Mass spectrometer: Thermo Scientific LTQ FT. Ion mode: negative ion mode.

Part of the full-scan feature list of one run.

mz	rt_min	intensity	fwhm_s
1305.727	10.66	2.0e3	18
306.943	10.66	2.0e3	22
531.037	10.66	1.7e3	22
207.040	10.66	1.6e3	28
592.102	10.66	1.4e3	41
692.985	10.66	9.5e2	26
565.048	10.66	8.3e2	19
449.973	10.66	7.4e2	14
675.012	10.69	4.1e3	31
517.012	10.69	2.4e3	22
308.941	10.69	1.6e3	20
472.018	10.69	1.5e3	22
288.988	10.72	2.5e3	39
508.958	10.72	1.3e3	36
448.984	10.75	6.8e3	38
324.985	10.75	2.3e3	31
572.157	10.75	8.6e2	12
424.963	10.75	8.5e2	25
446.987	10.79	1.0e4	38
677.008	10.79	2.2e3	31
492.998	10.79	2.0e3	28
362.992	10.79	1.2e3	24
361.039	10.79	1.1e3	17
510.955	10.79	1.1e3	36
341.010	10.82	2.3e3	36
457.018	10.82	1.2e3	26
495.031	10.85	6.5e3	17
433.049	10.85	2.8e3	12
927.065	10.85	2.0e3	24
485.972	10.85	1.8e3	28
274.026	10.85	1.6e3	36
885.103	10.85	1.4e3	10
356.984	10.85	1.3e3	36
676.015	10.85	1.1e3	15
903.258	10.85	9.4e2	8
463.990	10.89	8.9e3	28
667.174	10.89	7.3e3	10
477.024	10.89	4.4e3	31
334.993	10.89	4.2e3	36
670.032	10.89	3.4e3	12
898.057	10.89	2.6e3	18
647.070	10.89	2.4e3	26
461.131	10.89	2.2e3	11
310.979	10.89	1.8e3	38
835.228	10.89	1.5e3	17
143.035	10.89	1.2e3	8
449.987	10.89	1.1e3	21
507.136	10.92	2.9e3	13
356.975	10.92	2.2e3	41
303.952	10.92	2.1e3	27
464.958	10.92	1.7e3	36
538.995	10.92	1.1e3	15
644.116	10.92	9.7e2	17
447.990	10.96	1.6e3	36
468.969	10.96	1.5e3	26
262.994	10.96	1.4e3	36
514.975	10.96	9.2e2	24
841.414	10.96	8.6e2	20
565.178	11.00	2.3e3	12
479.141	11.00	1.4e3	12
519.134	11.00	1.4e3	10
291.109	11.04	4.8e3	13
359.096	11.04	1.7e3	10
392.114	11.04	1.3e3	10
337.114	11.04	1.1e3	10
719.240	11.08	1.1e3	11
651.252	11.12	6.2e3	13
464.098	11.12	1.8e3	19
432.064	11.12	1.7e3	235
174.956	11.12	1.1e3	18
293.049	11.12	1.0e3	113
401.023	11.12	9.9e2	124
959.291	11.12	8.2e2	34
225.062	11.17	9.0e3	172
160.957	11.27	3.8e3	48
293.124	11.27	1.5e3	36
174.956	11.31	1.3e3	44
370.911	11.31	1.0e3	64
448.144	11.36	3.0e3	14
264.935	11.36	7.4e2	63
242.944	11.41	1.6e3	55
416.908	11.41	1.1e3	49
600.127	11.41	9.5e2	11
249.125	11.41	8.1e2	14
357.089	11.46	3.2e3	14
304.921	11.46	1.2e3	177
444.236	11.46	1.0e3	15
490.241	11.46	8.8e2	9
310.931	11.51	9.9e2	41
302.924	11.55	1.7e3	295
479.142	11.66	4.2e3	15
433.136	11.66	1.4e3	12
947.351	11.71	1.3e3	21
160.957	11.75	3.7e3	38
351.130	11.75	1.1e3	15
345.083	11.81	5.4e3	15
299.078	11.81	3.7e3	15
519.048	11.81	1.3e3	12
291.109	11.81	8.7e2	12
409.045	11.85	2.2e3	12
329.085	11.85	1.6e3	15
261.098	11.85	1.4e3	15
528.167	11.85	1.3e3	106
437.060	11.85	1.1e3	15
413.071	11.85	8.7e2	12
467.994	11.91	2.1e3	17
474.011	11.91	2.0e3	17
399.026	11.91	1.7e3	135
435.063	11.91	1.6e3	15
469.992	11.91	1.4e3	14
476.008	11.91	1.1e3	14
597.135	11.91	9.4e2	17
384.009	11.91	9.4e2	17
1179.618	11.91	8.7e2	31
351.133	11.95	9.2e3	14
294.030	11.95	7.3e3	17
994.404	11.95	5.8e3	17
329.151	11.95	5.7e3	11
419.121	11.95	5.4e3	14
406.024	11.95	5.2e3	17
413.104	11.95	5.0e3	14
300.047	11.95	4.7e3	17
210.077	11.95	4.3e3	17
164.072	11.95	3.4e3	17
778.471	11.95	3.3e3	17
362.018	11.95	3.1e3	17
1264.770	11.95	2.6e3	17
384.042	11.95	2.5e3	14
481.091	11.95	2.5e3	14
248.033	11.95	2.5e3	17
535.165	11.95	2.4e3	20
260.060	11.95	2.4e3	17
538.195	11.95	2.3e3	11
344.136	11.95	1.8e3	11
532.178	11.95	1.8e3	11
429.076	11.95	1.8e3	11
219.966	11.95	1.8e3	80
316.021	11.95	1.7e3	17
600.166	11.95	1.6e3	11
367.107	11.95	1.5e3	11
487.108	11.95	1.5e3	14
435.095	11.95	1.4e3	14
368.035	11.95	1.4e3	23
310.002	11.95	1.3e3	14
593.086	11.95	1.3e3	11
474.074	11.95	1.3e3	11
603.153	11.95	1.2e3	14
497.065	11.95	1.1e3	14
549.079	11.95	1.1e3	11
1062.392	11.95	1.1e3	20
421.998	11.95	9.8e2	11
513.183	11.95	9.8e2	14
1215.687	11.95	9.6e2	56
846.459	11.95	8.9e2	17
668.154	11.95	8.6e2	11
530.110	12.00	2.2e3	11
595.189	12.00	1.3e3	11
386.039	12.00	1.1e3	14
430.005	12.00	1.0e3	20
493.157	12.04	2.4e3	11
455.178	12.04	1.6e3	14
804.295	12.04	1.0e3	143
174.956	12.09	9.4e2	14
261.008	12.14	8.9e2	82
218.104	12.24	1.7e3	15
685.186	12.29	2.1e3	15
697.173	12.38	9.4e2	33
500.052	12.44	7.9e2	204
222.956	12.49	2.4e3	102
450.120	12.49	1.5e3	12
382.101	12.49	1.4e3	12
282.182	12.49	1.3e3	12
659.373	12.49	9.2e2	47
328.188	12.49	7.6e2	15
553.158	12.53	2.5e3	12
160.957	12.58	4.1e3	44
404.165	12.73	1.9e3	79
959.290	12.73	8.3e2	93
246.135	12.78	3.1e3	15
341.092	12.78	1.4e3	15
727.196	12.83	2.9e3	15
361.112	12.88	3.8e3	15
339.130	12.88	2.4e3	15
513.095	12.88	2.1e3	12
345.120	12.88	1.8e3	15
642.236	12.88	1.5e3	12
515.092	12.88	1.1e3	15
535.077	12.88	1.1e3	12
429.100	12.88	9.0e2	12
585.115	12.93	2.2e3	12
337.115	12.93	9.7e2	18
351.130	13.12	3.6e3	18
1145.624	13.12	1.1e3	35
623.132	13.17	7.5e2	91
611.184	13.22	4.8e3	15
460.231	13.22	2.4e3	15
282.182	13.22	2.1e3	15
328.188	13.22	1.1e3	12
396.176	13.22	7.7e2	18
405.177	13.27	9.6e2	20
471.149	13.32	2.0e3	76
174.956	13.32	1.4e3	152
1051.294	13.32	1.2e3	204
563.163	13.36	1.2e3	11
533.152	13.46	1.8e3	15
261.008	13.60	2.8e3	15
293.124	13.65	1.0e3	32
375.094	13.70	4.1e3	15
329.088	13.70	3.7e3	12
449.167	13.70	2.3e3	15
397.076	13.70	1.6e3	12
549.058	13.70	1.1e3	12
359.099	13.80	2.7e3	15
313.093	13.80	1.2e3	15
381.081	13.80	1.0e3	26
669.189	13.85	9.3e2	15
597.292	13.90	1.9e3	18
565.280	13.90	7.8e2	18
249.125	13.94	6.1e3	15
439.146	13.94	8.1e2	17
1144.399	13.99	1.9e3	12
381.177	13.99	8.7e2	15
1365.985	13.99	8.3e2	73
222.765	14.04	7.4e2	97
719.156	14.15	1.9e3	16
651.167	14.15	1.9e3	13
871.139	14.15	1.4e3	16
439.056	14.15	1.1e3	13
451.183	14.15	7.9e2	61
180.973	14.25	1.2e3	218
162.954	14.29	2.9e3	261
515.141	14.34	2.2e3	11
386.146	14.34	1.4e3	14
471.173	14.34	1.3e3	23
593.174	14.44	2.2e3	23
392.150	14.44	7.6e2	11
1178.437	14.48	8.6e2	260
543.194	14.53	1.1e3	93
160.957	14.58	4.2e3	116
1174.412	14.58	3.0e3	11
563.163	14.58	8.2e2	17
1096.340	14.63	3.5e3	11
1050.336	14.63	3.3e3	11
1018.324	14.63	3.0e3	11
1202.319	14.63	2.0e3	11
1204.315	14.63	1.6e3	11
1319.658	14.63	1.3e3	391
715.225	14.63	8.4e2	171
487.123	14.67	1.0e3	14
565.216	14.67	7.6e2	14
623.132	14.72	4.5e3	14
645.114	14.72	2.8e3	14
752.273	14.72	2.4e3	14
539.137	14.72	2.2e3	17
533.120	14.72	1.8e3	17
647.111	14.72	1.4e3	20
407.157	14.72	1.4e3	14
807.334	14.72	1.3e3	11
439.138	14.72	1.3e3	17
507.173	14.72	1.3e3	11
344.118	14.72	1.1e3	19
461.121	14.72	1.0e3	20
774.256	14.72	9.4e2	17
351.130	14.81	3.4e3	14
529.157	14.81	1.3e3	98
789.356	14.81	7.4e2	111
174.956	14.86	1.4e3	46
719.196	14.91	1.1e3	349
399.100	14.95	9.7e2	62
394.172	15.00	8.8e2	17
593.056	15.00	8.6e2	22
436.220	15.00	7.6e2	66
364.893	15.00	7.4e2	66
1131.677	15.00	7.3e2	39
1214.683	15.04	2.1e3	496
820.290	15.09	2.7e3	14
733.222	15.09	1.5e3	8
359.099	15.14	1.6e3	14
405.105	15.14	1.5e3	12
263.114	15.14	1.2e3	17
1265.989	15.14	1.0e3	144
1058.363	15.19	9.8e3	12
1080.346	15.19	6.0e3	12
366.022	15.23	1.6e3	57
455.178	15.23	1.3e3	15
387.001	15.28	3.1e3	60
501.133	15.28	2.8e3	14
516.053	15.28	2.8e3	14
410.076	15.28	2.6e3	17
645.194	15.28	1.8e3	12
518.050	15.28	1.6e3	14
275.079	15.28	1.5e3	17
378.007	15.28	7.6e2	12
160.957	15.33	4.0e3	43
341.088	15.33	3.7e3	72
663.164	15.33	1.6e3	61
405.050	15.33	1.5e3	18
698.217	15.33	1.5e3	573
332.059	15.33	1.2e3	14
447.115	15.33	1.1e3	49
792.306	15.33	8.5e2	32
579.170	15.33	7.4e2	66
491.142	15.38	1.3e3	68
444.196	15.43	4.4e3	61
511.181	15.43	3.3e3	63
271.070	15.43	1.2e3	64
804.297	15.48	3.3e3	15
203.083	15.48	1.0e3	38
463.147	15.48	9.6e2	12
1145.623	15.48	8.4e2	24
413.167	15.53	1.6e3	18
866.298	15.58	7.1e3	12
820.291	15.58	6.1e3	12
344.118	15.58	1.7e3	21
281.124	15.58	1.4e3	15
888.280	15.58	9.5e2	12
395.193	15.63	2.6e3	18
563.163	15.63	8.2e2	17
512.099	15.68	2.2e3	11
665.160	15.68	1.0e3	58
431.157	15.68	9.3e2	61
477.162	15.72	4.9e3	58
593.174	15.72	3.6e3	14
704.243	15.72	2.7e3	11
545.150	15.72	1.0e3	47
455.178	15.72	8.7e2	14
323.135	15.77	2.1e3	43
291.135	15.77	2.0e3	14
371.099	15.77	1.9e3	50
836.286	15.77	1.6e3	11
790.280	15.77	1.6e3	17
424.922	15.77	9.0e2	60
598.274	15.77	9.0e2	14
399.100	15.82	5.5e3	14
467.089	15.82	7.7e2	14
180.973	15.87	1.3e3	90
1181.612	15.87	7.7e2	32
345.120	15.91	2.4e3	14
413.167	15.91	1.8e3	17
611.182	15.91	1.4e3	15
497.188	15.91	8.4e2	12
543.195	15.96	5.3e3	15
285.062	15.96	3.2e3	63
515.142	15.96	1.0e3	52
471.173	16.01	2.4e3	23
339.130	16.01	1.4e3	17
390.178	16.01	9.9e2	51
403.162	16.06	7.4e3	18
850.303	16.06	5.2e3	15
896.308	16.06	2.5e3	12
451.183	16.06	2.2e3	20
918.290	16.06	1.4e3	15
344.118	16.06	1.2e3	15
529.158	16.11	7.6e3	15
436.220	16.11	4.0e3	20
872.284	16.11	3.0e3	14
784.153	16.11	1.9e3	15
1024.265	16.11	1.3e3	12
841.265	16.11	8.3e2	11
1149.705	16.11	8.1e2	43
485.082	16.11	7.2e2	29
162.954	16.16	2.9e3	61
405.177	16.16	2.6e3	23
734.253	16.21	1.0e4	14
866.299	16.21	2.3e3	14
802.241	16.21	1.4e3	11
448.117	16.21	1.0e3	446
353.050	16.21	8.7e2	66
1179.439	16.21	7.9e2	20
820.290	16.25	8.1e3	17
688.247	16.25	4.4e3	14
387.001	16.25	4.0e3	25
373.114	16.25	2.7e3	17
174.956	16.25	1.6e3	150
888.278	16.25	1.6e3	14
945.323	16.25	8.3e2	80
585.205	16.25	7.5e2	31
451.220	16.25	7.4e2	26
454.988	16.29	8.5e2	19
448.971	16.29	7.9e2	25
491.141	16.39	7.4e3	14
162.954	16.39	3.0e3	45
527.236	16.39	1.3e3	11
559.129	16.39	1.2e3	14
411.128	16.43	3.8e3	14
551.183	16.43	1.6e3	22
471.149	16.48	5.3e3	13
270.060	16.48	1.8e3	19
606.241	16.48	1.4e3	11
625.129	16.48	1.3e3	13
444.024	16.48	1.2e3	22
539.137	16.48	1.2e3	11
645.114	16.48	1.2e3	16
426.135	16.48	1.2e3	429
573.164	16.48	9.9e2	16
1032.404	16.48	9.0e2	11
816.471	16.48	8.9e2	13
202.072	16.52	1.9e3	22
623.131	16.52	1.8e3	16
752.273	16.52	1.4e3	13
